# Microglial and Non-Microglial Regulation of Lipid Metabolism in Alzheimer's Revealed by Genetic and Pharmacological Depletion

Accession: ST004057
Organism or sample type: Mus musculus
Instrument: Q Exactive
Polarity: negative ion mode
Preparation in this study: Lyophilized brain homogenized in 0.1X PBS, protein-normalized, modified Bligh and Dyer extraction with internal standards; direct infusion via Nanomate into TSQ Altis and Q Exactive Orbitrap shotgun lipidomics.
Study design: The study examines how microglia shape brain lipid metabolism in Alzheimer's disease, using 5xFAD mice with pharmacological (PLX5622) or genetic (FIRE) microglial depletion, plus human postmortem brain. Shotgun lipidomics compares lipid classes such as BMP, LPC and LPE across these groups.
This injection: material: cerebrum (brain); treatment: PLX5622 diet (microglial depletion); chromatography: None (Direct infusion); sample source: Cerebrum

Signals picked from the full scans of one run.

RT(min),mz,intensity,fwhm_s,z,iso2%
2.44,665.437,3.6e4,10,-,-
2.44,773.491,3.5e4,19,-,-
2.44,701.440,3.0e4,3,-,-
2.44,844.605,2.8e4,9,-,-
2.44,728.557,2.7e4,4,-,-
2.44,627.284,2.5e4,5,-,-
2.44,876.621,2.4e4,8,-,-
2.44,587.290,2.3e4,3,-,-
2.44,812.443,2.2e4,4,-,-
2.45,992.416,6.9e4,3,-,-
2.45,768.955,4.8e4,7,-,-
2.45,886.605,4.8e4,3,-,-
2.45,735.978,4.5e4,3,-,-
2.45,726.498,4.1e4,3,-,-
2.45,668.961,4.0e4,6,-,-
2.45,757.935,3.9e4,3,-,-
2.45,747.978,3.9e4,7,-,-
2.45,782.495,3.3e4,8,-,-
2.45,725.490,3.2e4,11,-,-
2.45,863.608,3.0e4,3,-,-
2.45,778.573,2.9e4,7,-,-
2.45,716.521,2.6e4,5,-,-
2.45,892.531,2.4e4,3,-,-
2.45,572.430,2.3e4,7,-,-
2.45,787.566,2.2e4,3,-,-
2.46,801.433,2.6e4,5,-,-
2.46,700.499,2.3e4,5,-,-
2.46,739.379,2.1e4,3,-,-
2.47,614.463,3.6e4,6,-,-
2.51,943.538,6.7e4,7,-,-
2.51,812.542,6.4e4,3,-,-
2.51,917.925,4.6e4,7,-,-
2.51,604.324,4.4e4,12,-,-
2.51,742.442,4.4e4,15,-,-
2.51,864.567,4.3e4,3,-,-
2.51,801.403,4.2e4,8,-,-
2.51,742.385,4.2e4,6,-,-
2.51,772.484,4.2e4,7,-,-
2.51,966.916,4.0e4,9,-,-
2.51,875.430,3.7e4,4,-,-
2.51,917.486,3.7e4,17,-,-
2.51,789.476,3.7e4,3,-,-
2.51,859.471,3.6e4,9,-,-
2.51,678.402,3.5e4,12,-,-
2.51,806.529,3.4e4,14,-,-
2.51,838.539,3.3e4,4,-,-
2.51,724.498,3.3e4,6,-,-
2.51,725.993,3.3e4,8,-,-
2.51,861.232,3.2e4,7,-,-
2.51,557.279,3.1e4,16,-,-
2.51,661.905,3.0e4,4,-,-
2.51,613.269,3.0e4,14,-,-
2.51,725.440,2.7e4,16,-,-
2.51,646.950,2.6e4,2,-,-
2.51,768.437,2.6e4,8,-,-
2.51,812.578,2.6e4,4,-,-
2.51,989.088,2.4e4,3,-,-
2.51,587.502,2.4e4,18,-,-
2.52,759.433,6.8e4,3,-,-
2.52,591.461,4.0e4,16,-,-
2.52,560.954,2.9e4,8,-,-
2.52,796.511,2.8e4,3,-,-
2.52,770.503,2.4e4,6,-,-
2.53,642.448,4.8e4,10,-,-
2.53,841.500,3.2e4,23,-,-
2.53,601.306,3.0e4,4,-,-
2.53,610.951,2.5e4,4,-,-
2.56,678.463,2.7e4,9,-,-
2.57,630.953,6.7e4,6,-,-
2.57,585.451,4.3e4,4,-,-
2.57,961.885,4.2e4,5,-,-
2.57,760.985,4.2e4,4,-,-
2.57,585.487,3.5e4,20,-,-
2.57,794.894,3.0e4,8,-,-
2.57,746.942,3.0e4,14,-,-
2.57,812.443,2.7e4,3,-,-
2.57,632.960,2.3e4,5,-,-
2.58,933.921,5.7e4,4,-,-
2.58,761.898,5.0e4,3,-,-
2.58,727.001,3.4e4,5,-,-
2.58,573.274,3.2e4,17,-,-
2.58,727.545,2.7e4,9,-,-
2.58,651.947,2.7e4,11,-,-
2.58,908.426,2.6e4,13,-,-
2.58,573.329,2.3e4,6,-,-
2.58,880.942,2.0e4,4,-,-
2.58,896.932,2.0e4,4,-,-
2.59,800.931,7.4e4,8,-,-
2.59,776.939,7.0e4,18,-,-
2.59,921.848,6.4e4,5,-,-
2.59,728.903,5.5e4,4,-,-
2.59,867.929,4.9e4,4,-,-
2.59,567.534,4.7e4,4,-,-
2.59,842.430,4.3e4,9,-,-
2.59,994.881,4.2e4,5,-,-
2.59,597.426,3.9e4,32,-,-
2.59,976.925,3.7e4,4,-,-
2.59,693.944,3.7e4,10,-,-
2.59,749.530,3.6e4,13,-,-
2.59,834.948,3.6e4,4,-,-
